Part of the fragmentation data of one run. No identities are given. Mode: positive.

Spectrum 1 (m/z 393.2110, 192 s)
>60%:
393.208
5-25%:
100.972 / 149.018 / 199.036 / 231.891 / 247.946 / 257.938 / 268.985 / 317.075 / 360.013

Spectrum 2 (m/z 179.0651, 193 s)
>60%:
179.063
25-60%:
136.022
5-25%:
104.008 / 123.006 / 132.000 / 135.013 / 137.030 / 137.996 / 149.997 / 164.042

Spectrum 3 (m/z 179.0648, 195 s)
>60%:
179.061
5-25%:
101.952 / 128.949 / 136.020 / 146.062 / 150.038 / 151.125 / 157.009 / 163.028 / 164.041

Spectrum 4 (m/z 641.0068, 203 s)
>60%:
641.003
25-60%:
276.015 / 303.145 / 353.005 / 369.083 / 602.019
5-25%:
211.139 / 290.982 / 292.968 / 347.055

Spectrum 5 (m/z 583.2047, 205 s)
>60%:
583.200
25-60%:
463.247
5-25%:
151.037 / 257.012 / 275.985 / 302.210 / 359.983 / 416.028 / 458.992 / 464.257

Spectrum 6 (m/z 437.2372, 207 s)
>60%:
437.234
5-25%:
184.955 / 212.883 / 274.965 / 292.978 / 300.831 / 344.188 / 353.106 / 397.188 / 417.145

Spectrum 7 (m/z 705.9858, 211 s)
>60%:
644.009
25-60%:
645.010
5-25%:
285.970 / 338.866 / 382.155 / 519.109 / 583.054 / 596.840 / 622.031 / 646.051

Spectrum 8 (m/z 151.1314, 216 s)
>60%:
135.105
25-60%:
134.097 / 151.131
5-25%:
110.009 / 110.975 / 120.077 / 122.099 / 129.022 / 136.108 / 147.028

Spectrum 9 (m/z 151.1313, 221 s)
>60%:
135.103
25-60%:
134.097
5-25%:
95.068 / 106.068 / 119.037 / 120.081 / 121.085 / 132.004 / 136.019 / 136.105

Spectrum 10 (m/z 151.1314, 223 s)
>60%:
135.104
25-60%:
134.095 / 151.129
5-25%:
107.069 / 110.975 / 120.079 / 122.095 / 132.003 / 136.110 / 148.113

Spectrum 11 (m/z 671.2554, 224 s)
>60%:
671.257
5-25%:
402.944 / 461.951 / 551.302 / 552.316 / 562.970 / 580.990 / 622.034 / 623.021 / 666.993

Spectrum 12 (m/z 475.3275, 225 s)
>60%:
133.933 / 196.980 / 208.061 / 239.067 / 257.021 / 329.242 / 331.219 / 339.042 / 381.000 / 457.322

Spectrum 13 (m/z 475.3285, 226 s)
>60%:
475.323
5-25%:
137.966 / 211.034 / 269.089 / 300.058 / 316.944 / 383.334 / 391.094 / 442.115 / 453.042

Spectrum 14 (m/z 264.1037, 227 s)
>60%:
264.101
5-25%:
120.078 / 144.077 / 159.041 / 160.052 / 168.054 / 169.059 / 197.103 / 199.064 / 245.132

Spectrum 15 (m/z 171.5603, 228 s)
>60%:
151.044 / 160.050
25-60%:
169.057
5-25%:
130.005 / 132.002 / 135.984 / 138.056 / 142.039 / 152.045 / 159.042

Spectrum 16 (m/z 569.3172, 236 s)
>60%:
569.312
5-25%:
184.998 / 211.142 / 217.114 / 281.965 / 319.340 / 405.982 / 462.174 / 477.513 / 548.488

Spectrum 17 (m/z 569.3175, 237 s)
>60%:
569.310
5-25%:
209.972 / 276.905 / 348.990 / 426.374 / 452.525 / 481.252 / 491.231 / 504.343 / 505.872

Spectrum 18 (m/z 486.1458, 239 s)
>60%:
486.142
25-60%:
435.172
5-25%:
219.968 / 329.987 / 395.976 / 396.304 / 458.544 / 463.098 / 481.370 / 482.886

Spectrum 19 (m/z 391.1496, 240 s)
>60%:
391.144
5-25%:
166.939 / 210.974 / 220.033 / 249.959 / 340.678 / 352.973 / 360.010 / 369.993 / 377.968

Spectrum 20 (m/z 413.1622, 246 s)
>60%:
413.158
25-60%:
362.190
5-25%:
107.964 / 306.930 / 349.012 / 359.251 / 363.864 / 364.076 / 410.665 / 411.160

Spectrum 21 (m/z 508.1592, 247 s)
>60%:
457.183 / 457.682 / 458.185
25-60%:
193.994 / 278.852 / 317.050 / 364.962 / 444.047 / 471.133 / 505.653

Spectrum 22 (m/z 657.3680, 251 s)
>60%:
657.362
5-25%:
329.000 / 339.115 / 397.002 / 409.056 / 443.859 / 499.078 / 535.344 / 630.974 / 653.030

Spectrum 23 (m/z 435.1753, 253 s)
>60%:
435.173
5-25%:
269.037 / 309.943 / 347.055 / 362.230 / 384.205 / 384.698 / 385.212 / 395.196 / 432.161

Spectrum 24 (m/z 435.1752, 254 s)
>60%:
435.171
25-60%:
384.205
5-25%:
227.875 / 245.090 / 284.011 / 333.066 / 379.967 / 382.847 / 385.199 / 432.670

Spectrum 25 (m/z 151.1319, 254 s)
>60%:
135.103
25-60%:
134.095
5-25%:
112.028 / 119.072 / 120.081 / 122.057 / 128.986 / 132.000 / 136.106 / 151.128

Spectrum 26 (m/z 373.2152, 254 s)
>60%:
349.002 / 355.951
25-60%:
228.924 / 245.944 / 285.976 / 294.893 / 330.996 / 331.996 / 339.000 / 342.779

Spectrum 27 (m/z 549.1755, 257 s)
>60%:
501.215 / 549.174
25-60%:
372.248 / 429.680 / 492.202 / 498.204 / 498.730 / 501.705 / 502.209 / 506.683

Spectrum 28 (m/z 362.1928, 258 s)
>60%:
362.189
5-25%:
173.099 / 193.136 / 193.956 / 208.978 / 211.130 / 213.008 / 323.736 / 347.942 / 351.690

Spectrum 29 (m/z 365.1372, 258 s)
>60%:
365.136
25-60%:
362.688
5-25%:
180.912 / 190.927 / 199.022 / 287.192 / 296.950 / 299.183 / 300.007 / 310.932

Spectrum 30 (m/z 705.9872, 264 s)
>60%:
644.002
5-25%:
184.068 / 386.168 / 401.962 / 416.849 / 426.978 / 559.015 / 602.031 / 645.011 / 702.955

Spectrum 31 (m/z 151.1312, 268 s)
>60%:
135.104
25-60%:
134.096 / 136.108 / 151.130
5-25%:
118.062 / 120.078 / 122.090 / 124.017 / 132.008 / 148.111

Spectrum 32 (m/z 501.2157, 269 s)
>60%:
501.210
25-60%:
450.240 / 450.746 / 498.701
5-25%:
243.087 / 325.914 / 376.975 / 496.423 / 498.165 / 498.204

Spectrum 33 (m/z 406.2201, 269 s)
>60%:
406.216
5-25%:
161.067 / 174.038 / 188.103 / 232.928 / 311.111 / 330.967 / 361.053 / 380.666 / 404.224

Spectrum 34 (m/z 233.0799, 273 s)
>60%:
233.077
5-25%:
100.990 / 123.117 / 145.022 / 168.989 / 179.072 / 188.070 / 192.992 / 200.056 / 211.124

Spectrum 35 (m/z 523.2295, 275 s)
>60%:
523.223
25-60%:
472.257 / 472.763
5-25%:
205.129 / 229.075 / 240.988 / 437.213 / 457.020 / 473.765 / 520.716

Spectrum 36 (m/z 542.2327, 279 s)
>60%:
494.267
25-60%:
196.082 / 218.092 / 377.179 / 480.497 / 482.055 / 491.787 / 492.511 / 495.278 / 542.226

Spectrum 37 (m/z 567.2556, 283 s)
>60%:
567.252
25-60%:
516.277
5-25%:
405.201 / 409.028 / 441.991 / 452.073 / 517.271 / 544.965 / 564.748 / 565.256

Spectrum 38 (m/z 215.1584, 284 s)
>60%:
215.157
5-25%:
103.031 / 105.024 / 155.067 / 159.094 / 161.092 / 174.989 / 190.139 / 193.002 / 213.139

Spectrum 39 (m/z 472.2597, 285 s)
>60%:
472.254
25-60%:
469.239
5-25%:
135.009 / 179.003 / 232.974 / 256.001 / 274.117 / 359.183 / 432.822 / 470.257

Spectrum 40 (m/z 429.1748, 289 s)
>60%:
429.171
5-25%:
155.072 / 186.966 / 210.919 / 217.105 / 254.122 / 277.323 / 313.217 / 364.913 / 371.143

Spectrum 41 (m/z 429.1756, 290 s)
>60%:
429.169
5-25%:
111.051 / 131.038 / 155.073 / 201.927 / 209.981 / 217.110 / 237.081 / 239.090 / 363.007

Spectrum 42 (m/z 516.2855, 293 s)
>60%:
516.284
5-25%:
177.107 / 248.002 / 255.145 / 330.952 / 386.200 / 467.908 / 495.244 / 497.239 / 513.691

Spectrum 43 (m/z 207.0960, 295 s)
>60%:
207.095
25-60%:
151.034
5-25%:
124.019 / 126.987 / 136.949 / 152.034 / 166.941 / 187.078 / 201.998 / 205.135

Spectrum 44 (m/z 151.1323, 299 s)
>60%:
135.104
25-60%:
134.094
5-25%:
119.050 / 120.081 / 122.093 / 132.001 / 136.104 / 151.130
<5%:
110.980 / 130.044

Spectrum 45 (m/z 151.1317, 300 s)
>60%:
135.104
5-25%:
124.011 / 128.984 / 129.987 / 132.005 / 134.095 / 136.109 / 151.129
<5%:
97.010 / 107.073

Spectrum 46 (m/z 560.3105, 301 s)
>60%:
140.143 / 241.923 / 390.900 / 392.895 / 408.907
25-60%:
172.116 / 255.907 / 391.903 / 396.904 / 410.907

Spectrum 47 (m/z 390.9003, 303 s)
>60%:
223.950 / 349.001
25-60%:
149.021 / 167.011 / 205.939 / 214.970 / 339.005 / 353.798 / 381.676 / 389.179

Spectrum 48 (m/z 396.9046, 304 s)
>60%:
247.926
25-60%:
249.922 / 257.918
5-25%:
115.961 / 248.929 / 258.925 / 281.024 / 315.157 / 376.005 / 393.864

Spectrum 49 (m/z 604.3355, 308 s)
>60%:
604.334
5-25%:
144.073 / 321.945 / 351.053 / 364.430 / 387.077 / 393.935 / 494.921 / 552.275 / 602.279

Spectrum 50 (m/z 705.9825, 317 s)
>60%:
644.007
5-25%:
243.926 / 257.973 / 427.271 / 469.916 / 552.911 / 591.882 / 645.002 / 677.582 / 705.989

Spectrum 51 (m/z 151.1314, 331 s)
>60%:
135.104
25-60%:
134.096 / 151.130
5-25%:
107.070 / 109.015 / 124.082 / 128.966 / 133.094 / 136.106 / 137.116

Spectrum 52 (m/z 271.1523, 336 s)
>60%:
271.150
5-25%:
93.070 / 109.101 / 116.928 / 160.963 / 169.098 / 191.065 / 201.933 / 202.049 / 269.221

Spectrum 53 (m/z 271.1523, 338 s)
>60%:
271.151
5-25%:
140.142 / 140.982 / 172.113 / 199.944 / 226.989 / 230.100 / 238.158 / 251.124 / 269.138

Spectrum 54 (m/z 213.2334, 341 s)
>60%:
213.231
25-60%:
130.158
5-25%:
101.114 / 130.999 / 140.054 / 164.000 / 173.091 / 179.174 / 183.065 / 211.144

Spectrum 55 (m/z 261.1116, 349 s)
>60%:
261.109
5-25%:
103.050 / 130.062 / 140.005 / 175.901 / 190.084 / 192.991 / 204.107 / 214.096 / 259.143

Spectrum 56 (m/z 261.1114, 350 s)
>60%:
261.109
5-25%:
168.932 / 204.107 / 205.110 / 215.981 / 231.173 / 259.132
<5%:
173.010 / 213.110 / 219.104

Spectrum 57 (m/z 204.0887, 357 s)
>60%:
202.215
5-25%:
128.147 / 130.060 / 138.996 / 146.016 / 147.983 / 174.082 / 174.127 / 175.095 / 184.212

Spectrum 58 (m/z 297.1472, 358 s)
>60%:
297.145
5-25%:
93.070 / 100.962 / 160.999 / 185.126 / 212.988 / 237.989 / 257.245 / 264.901 / 279.131

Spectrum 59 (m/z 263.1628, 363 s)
>60%:
263.162
25-60%:
261.102
5-25%:
159.121 / 170.959 / 193.001 / 201.077 / 215.213 / 219.019 / 245.935 / 247.245

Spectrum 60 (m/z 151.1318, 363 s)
>60%:
135.104
25-60%:
134.095 / 151.131
5-25%:
120.081 / 134.893 / 136.108
<5%:
115.051 / 122.064 / 131.049 / 149.118

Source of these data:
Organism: Veillonella oral taxon 158
Mass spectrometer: maXis
Material: biofilm extract
Title: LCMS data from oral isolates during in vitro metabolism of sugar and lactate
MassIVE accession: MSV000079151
